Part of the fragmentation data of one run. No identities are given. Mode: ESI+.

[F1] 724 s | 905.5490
905.553  100
889.666  3
884.984  1
872.016  2
851.566  1
849.221  1
848.764  1
842.042  1
824.935  1
717.627  1
646.617  1
593.305  1
568.403  1
557.699  1
553.262  1
495.190  1
489.465  1
252.302  1
247.929  1
224.900  2

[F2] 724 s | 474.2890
418.243  5
412.260  10
402.222  8
399.211  5
373.762  5
363.291  5
363.186  18
362.193  100
362.179  23
359.289  7
307.137  13
306.144  6
306.132  24
268.168  7
262.181  5
250.069  6
250.055  7
246.193  7
245.108  6
242.841  6
217.051  8
207.119  6
201.138  5
189.162  7
171.011  11
169.055  7
162.128  6
138.092  8

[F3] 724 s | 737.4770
728.469  51
724.954  37
721.421  49
691.139  39
677.448  53
615.332  57
610.371  37
601.341  43
583.896  43
531.454  57
464.203  65
423.942  100
407.303  67
386.800  49
349.877  37
328.230  39
311.838  39
236.021  41
219.125  43
117.093  47

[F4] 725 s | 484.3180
467.355  31
466.419  22
453.475  21
447.356  100
444.310  26
443.350  26
443.285  41
439.291  30
361.166  21
359.209  21
345.072  24
341.972  21
225.872  22
204.150  34
189.019  22
147.078  20
123.936  21

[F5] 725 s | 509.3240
491.398  39
474.420  41
469.339  89
469.289  57
468.343  100
382.277  39
378.233  43
348.138  46
311.368  43
281.091  41
263.010  48
262.124  41
247.240  39
234.126  43
233.078  41
231.065  48
201.094  43
169.044  39
159.045  43
133.094  96
133.080  41
112.115  48
107.967  54

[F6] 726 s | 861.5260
861.522  100
859.955  3
827.344  3
740.709  3
707.476  3
693.929  3
681.389  3
644.323  3
635.455  8
529.656  3
523.913  4
458.256  3
443.814  3
426.420  3
351.217  4
321.152  3
299.093  3
212.841  8
175.128  3
159.136  4
147.130  11
147.008  8

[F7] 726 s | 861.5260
861.519  100
857.961  2
843.460  2
785.482  3
774.038  2
739.332  3
723.471  2
712.547  4
681.792  2
676.627  2
633.188  2
604.916  2
583.038  3
575.362  2
570.679  4
525.199  3
504.791  3
479.375  3
383.903  2
351.087  3

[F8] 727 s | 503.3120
464.340  41
463.186  100
462.153  41
457.297  33
444.342  35
443.309  33
438.196  39
403.188  35
400.979  44
400.049  33
326.779  48
323.259  39
315.160  35
281.338  33
277.167  37
270.254  63
221.138  52
217.085  35
204.982  33
189.044  48
187.037  61
133.086  33
111.079  33

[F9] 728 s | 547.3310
529.404  43
510.621  31
507.425  44
485.445  30
466.163  39
456.927  30
448.217  33
431.098  31
415.257  33
384.958  61
371.141  36
329.882  31
307.898  51
283.272  30
282.950  31
269.962  33
259.134  69
230.151  39
217.056  100
191.027  30
143.082  36

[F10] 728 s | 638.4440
621.430  34
603.476  34
597.401  36
576.172  98
574.868  41
562.299  34
539.771  42
532.446  53
516.695  36
516.038  44
510.119  61
500.938  31
479.255  34
475.381  47
452.078  32
437.231  49
393.761  34
380.094  31
327.342  34
327.158  100
327.141  41
317.195  31
304.234  100
183.222  53
183.137  32
177.108  31
133.091  31
61.046  42

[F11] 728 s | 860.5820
860.583  100
857.085  13
848.890  10
843.824  12
833.024  14
803.433  9
786.503  13
777.030  20
749.006  12
708.993  10
697.845  10
658.613  14
614.981  17
604.634  10
524.137  25
267.164  20
147.078  10

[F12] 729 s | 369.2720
369.277  90
327.971  46
327.246  43
327.199  81
327.093  100
324.331  57
305.178  39
291.187  46
253.057  81
252.156  61
249.106  48
235.097  57
221.123  67
218.082  33
205.123  41
181.078  37
179.110  44
173.026  59
171.083  48
164.939  54
158.113  52
158.025  37
151.076  35
145.024  46
124.036  41
109.102  33
97.103  70
81.070  43

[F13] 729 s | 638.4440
614.896  30
613.336  32
606.401  53
596.489  43
581.378  39
579.334  34
578.455  32
566.885  27
516.350  35
480.756  77
471.343  27
430.297  49
391.304  24
317.165  100
312.307  24
292.223  31
285.845  34
239.173  35
199.093  27
195.933  63
188.100  32
117.097  35

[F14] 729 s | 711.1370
695.514  20
694.522  36
693.450  15
689.782  14
669.034  14
665.281  21
648.458  18
603.241  25
597.659  14
558.874  22
465.302  25
439.265  15
426.064  19
419.339  16
407.837  14
399.096  15
386.222  15
382.998  14
349.095  18
339.255  18
315.126  14
309.139  17
300.191  14
258.826  45
221.128  100
215.129  18
209.118  14
186.120  14

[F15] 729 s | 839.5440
836.524  35
823.526  36
809.538  40
799.827  85
797.361  38
786.808  38
764.076  35
762.326  100
709.415  60
658.908  49
619.512  47
606.894  44
603.732  45
594.183  33
582.384  38
568.264  84
567.284  33
551.954  36
547.855  35
545.643  51
482.750  44
417.730  33
201.170  35

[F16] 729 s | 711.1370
711.133  100
693.137  23
686.055  28
648.470  19
628.931  16
627.422  15
597.771  16
539.326  16
533.423  22
505.220  21
481.239  19
479.298  17
467.169  18
355.345  19
318.199  28
300.889  18
288.157  21
286.998  16
240.216  17
203.062  17
197.050  19
186.120  16
175.124  15
117.089  18

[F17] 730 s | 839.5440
839.554  100
798.814  5
787.541  7
772.018  7
771.509  6
728.540  4
694.446  5
689.273  5
636.388  4
589.485  4
565.996  5
564.937  5
562.185  4
505.351  5
471.574  7
423.146  7
404.242  5
315.178  4

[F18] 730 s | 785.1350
785.140  100
767.167  28
755.290  31
752.503  27
749.743  35
741.457  27
723.414  38
701.462  30
683.367  32
654.888  28
652.380  27
615.905  30
591.186  30
575.090  28
555.256  27
493.450  24
457.941  30
446.288  51
354.926  34
293.214  32
117.090  27

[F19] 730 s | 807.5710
807.580  100
791.225  5
785.116  5
780.990  7
780.582  4
744.473  5
723.406  5
628.915  4
627.451  5
620.221  5
615.121  4
606.885  5
561.387  4
557.065  5
494.021  4
433.061  4
216.917  5
214.136  5
158.082  6

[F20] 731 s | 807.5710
792.822  100
790.545  53
723.404  67
708.842  44
691.029  40
680.775  47
667.419  40
663.437  56
628.908  56
606.383  53
592.348  76
545.406  69
494.950  42
486.665  53
478.311  47
474.234  44
412.917  47
236.093  56

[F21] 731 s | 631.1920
623.980  62
599.403  24
526.837  24
517.260  43
502.339  30
464.711  24
419.184  20
367.335  20
363.054  80
357.239  37
353.202  100
314.781  22

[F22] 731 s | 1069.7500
1056.345  66
852.924  54
812.006  54
694.466  100
678.141  63
650.927  54
577.308  100

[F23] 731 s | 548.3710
531.258  59
530.234  60
492.289  43
473.304  43
462.316  76
395.209  43
384.825  44
378.302  30
367.214  46
301.180  57
293.163  33
292.193  32
292.161  37
280.056  35
255.216  32
253.071  32
236.127  30
195.059  32
183.125  38
176.854  48
156.959  49
155.175  41
155.108  33
152.104  79
133.089  100
93.054  37
89.063  40
55.052  48

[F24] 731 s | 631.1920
613.441  100
612.394  46
607.905  85
605.385  46
595.347  40
590.182  44
582.753  50
575.426  50
564.935  58
559.170  58
546.354  37
494.263  40
479.072  46
475.342  52
471.230  40
461.285  42
428.312  40
416.263  56
391.081  42
386.310  37
354.348  40
340.165  40
331.121  42
289.168  65
254.923  40
203.111  44
156.181  54

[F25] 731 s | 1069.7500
1069.750  100
1058.739  19
1032.621  16
1028.818  13
959.644  12
856.718  23
798.811  14
665.801  16
655.948  11
653.414  16
435.090  13

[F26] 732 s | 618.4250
614.178  25
609.348  19
604.890  14
596.744  46
592.354  15
584.895  32
584.872  49
584.379  100
583.392  16
579.287  15
573.174  18
521.327  20
467.072  25
462.364  32
402.264  35
396.222  16
393.163  21
391.150  22
385.779  13
366.130  15
339.109  16
309.330  13
294.806  13
208.093  13
195.118  17
181.154  15
138.050  15
115.075  13

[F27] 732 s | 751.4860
723.271  55
694.580  43
671.411  43
669.971  50
667.391  43
667.321  71
660.406  50
644.721  43
613.328  50
598.284  48
546.352  52
543.250  60
512.905  48
495.089  48
468.913  67
453.185  43
371.236  60
318.230  45
260.125  98
240.226  43
218.933  100
189.061  71
156.953  48

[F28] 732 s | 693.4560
693.464  100
676.607  11
675.373  13
658.520  13
654.473  27
653.118  13
641.409  11
608.735  21
594.444  11
553.498  13
518.844  12
515.282  13
499.473  49
489.279  10
471.088  10
455.335  14
424.745  11
345.755  22
311.286  10
309.282  22
263.236  12
260.100  13
259.124  10
216.087  12
151.088  12
115.075  9
107.085  10
83.082  10

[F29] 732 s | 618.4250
613.357  13
601.448  15
597.053  32
593.392  14
590.065  22
584.880  100
584.375  24
583.894  16
578.393  18
577.221  18
560.333  19
545.046  17
523.324  17
516.399  13
508.149  25
501.946  13
462.297  18
415.111  25
333.177  13
310.319  16
278.228  23
278.218  16
227.097  17
189.047  14
73.029  13

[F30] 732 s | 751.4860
751.495  100
706.459  6
674.502  18
643.865  7
631.166  6
623.877  6
620.879  5
620.474  5
606.388  8
577.369  6
532.216  6
492.209  8
480.254  7
450.651  5
445.264  5
439.146  6
433.334  8
429.274  6
428.961  6
394.896  9
335.167  7
203.162  7
169.086  6
117.095  7

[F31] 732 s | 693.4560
676.372  75
665.451  49
635.849  51
603.710  37
566.397  46
562.865  37
547.201  33
540.357  44
493.299  30
491.346  43
478.345  32
408.800  52
398.362  29
396.122  29
384.395  30
369.088  29
324.338  100
311.292  63
309.284  96
309.275  43
301.086  30
266.136  29
256.830  48
243.081  30
151.087  35
134.066  35
109.077  44
73.068  30

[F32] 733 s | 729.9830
716.595  74
709.114  66
701.483  50
695.317  66
679.765  61
673.463  74
646.937  63
622.808  82
620.568  68
598.354  97
562.323  55
551.979  100
406.930  55
355.090  68
117.102  71

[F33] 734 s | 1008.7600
1008.762  100
995.682  19
992.706  10
991.726  10
940.950  13
925.622  9
923.163  51
882.623  9
866.557  10
771.619  11
722.438  14
637.517  19
428.953  23
221.140  23
177.113  9
161.117  10
135.096  9
131.073  12
117.091  9
103.039  9

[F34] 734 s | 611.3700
576.438  23
535.180  18
496.845  19
465.263  33
394.399  24
316.191  100
306.947  19
291.120  19
241.103  20
235.148  54
159.141  28
148.112  18
59.050  26

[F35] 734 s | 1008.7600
1008.766  100
991.707  7
970.576  5
967.466  14
855.332  7
764.953  6
477.290  5
359.321  6
357.334  5
353.227  7
246.995  14
133.086  5

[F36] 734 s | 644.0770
633.322  43
626.649  100
603.546  43
546.399  43
532.365  86
527.329  48
517.316  50
490.248  50
485.404  55
477.208  69
473.321  57
459.277  43
431.272  48
428.023  55
379.280  43
378.202  90
371.256  55
356.836  43
310.174  60
301.069  45
269.095  43
266.143  62
265.169  48
232.813  71
203.089  48
140.074  57
133.083  43

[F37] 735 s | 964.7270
964.714  100
947.722  8
947.695  14
904.466  9
874.819  6
874.438  6
723.432  9
671.077  7
666.366  5
627.527  5
590.664  7
577.469  6
577.411  8
553.192  5
502.391  7
438.897  5
357.341  8
314.320  5
309.187  17
97.104  6
71.085  5

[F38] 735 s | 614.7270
596.731  61
584.370  73
578.571  51
577.376  41
569.310  41
567.336  69
526.362  100
512.012  51
482.357  45
478.923  43
473.412  80
468.287  51
454.324  37
454.205  78
396.340  39
386.243  49
376.989  37
327.210  43
301.072  39
277.110  37
219.177  37
189.154  37
177.128  45
174.029  53
159.132  39
138.090  53
91.073  39
89.057  37

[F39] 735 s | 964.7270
964.720  100
960.842  7
948.708  12
947.716  8
814.548  4
755.189  7
747.416  5
727.560  4
723.458  4
683.552  10
659.374  6
653.956  4
619.538  8
529.294  6
519.819  5
357.336  5
313.302  6
266.158  5
221.148  7
221.137  4
215.146  5
133.082  8

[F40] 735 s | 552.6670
543.037  57
542.379  57
542.085  48
525.468  43
523.945  50
518.837  45
518.334  45
516.408  64
512.351  45
479.348  45
479.329  64
471.377  100
437.326  57
401.272  69
339.144  45
321.074  43
302.127  55
286.312  50
232.021  43
211.136  45
138.093  57
105.065  43

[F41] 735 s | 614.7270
593.021  70
546.841  50
546.380  77
540.352  45
494.257  45
479.255  50
472.242  82
438.856  47
421.750  52
416.266  47
399.270  47
389.256  62
380.195  50
372.975  72
337.240  65
330.277  50
329.198  45
327.211  50
313.273  57
306.991  62
254.813  67
213.121  77
201.142  60
171.097  50
149.132  60
89.058  100
81.069  60
80.955  85

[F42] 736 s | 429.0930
412.295  35
411.325  93
401.371  51
399.268  33
388.299  100
368.127  37
366.364  29
327.922  28
317.134  25
311.944  31
272.150  29
262.120  29
261.126  25
251.209  43
251.161  28
217.003  26
140.067  29
124.043  36
99.097  28
96.918  28
95.083  25
81.074  40

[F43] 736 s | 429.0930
389.289  100
389.270  33
389.242  40
388.268  30
388.171  41
387.265  41
383.150  29
370.237  29
348.217  33
347.245  29
346.279  29
341.023  48
328.218  33
317.225  87
316.139  32
314.104  30
302.247  32
288.104  44
273.147  44
272.147  33
234.124  46
216.039  37
170.929  30
158.970  70
70.065  30

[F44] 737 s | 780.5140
780.525  100
722.391  6
671.148  6
593.404  6
523.132  5
482.335  10
475.286  6
444.237  5
422.236  7
293.959  5
177.112  6
167.090  5

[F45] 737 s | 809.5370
809.527  100
765.449  3
754.512  4
750.509  3
599.840  4
591.288  5
568.595  3
557.004  3
443.337  3
369.806  3
368.811  3
361.068  3
355.249  3
345.259  3
224.990  3

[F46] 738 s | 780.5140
780.511  100
751.527  6
698.702  4
689.049  5
631.463  4
612.925  5
598.333  5
595.388  5
595.364  4
594.917  5
530.718  4
512.709  5
510.786  4
488.277  5
471.239  4
426.278  5
279.857  5
212.146  4
173.127  5
117.084  6
98.924  6

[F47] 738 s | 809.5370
809.531  100
765.292  4
753.550  2
700.961  2
678.425  3
662.951  3
639.252  3
626.863  4
587.776  3
533.080  2
440.267  4
425.267  3
311.307  4
293.193  3
257.737  3
240.016  4
205.925  4

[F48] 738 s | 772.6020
754.506  72
750.113  39
745.426  41
730.503  57
727.574  87
713.446  43
705.510  87
700.416  41
671.847  54
555.157  39
517.413  43
512.006  43
494.432  39
459.350  41
457.330  74
452.279  43
375.277  39
359.333  100
357.341  46
357.329  39
333.187  43
309.188  43
307.220  50
287.170  39
177.106  43
141.912  43
112.121  61
97.064  43

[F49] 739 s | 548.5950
519.948  52
507.352  42
502.400  44
497.323  100
489.168  48
487.391  56
462.167  60
435.391  56
432.362  56
399.250  58
386.189  38
373.154  40
365.216  50
312.034  54
311.233  38
303.228  38
282.069  40
246.149  42
233.056  40
223.107  58
119.956  50
100.112  50
98.058  44

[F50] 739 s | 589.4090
589.408  100
568.060  25
567.698  30
549.346  13
549.197  10
534.754  10
534.267  12
532.203  11
519.377  14
508.945  12
506.928  11
472.232  10
471.248  19
458.479  10
456.282  10
450.361  22
364.030  12
359.179  13
357.177  16
324.152  12
291.212  11
274.971  11
268.201  12
245.082  17
200.862  12
139.073  11
117.090  11

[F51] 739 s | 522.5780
482.350  16
482.333  16
482.309  15
481.345  36
481.333  100
481.299  15
476.323  17
466.318  20
463.270  15
443.400  45
412.988  23
400.858  15
397.197  14
385.305  14
370.297  16
357.783  14
341.166  15
340.277  14
331.218  18
319.841  16
292.132  17
283.176  14
255.283  29
249.191  16
197.238  19
148.962  16
83.048  16

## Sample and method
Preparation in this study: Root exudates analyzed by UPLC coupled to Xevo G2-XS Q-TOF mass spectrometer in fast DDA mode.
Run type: pooled QC
Title: CoverCrop RootExudates LCMS/MS DDA
Keywords: cover crops
Repository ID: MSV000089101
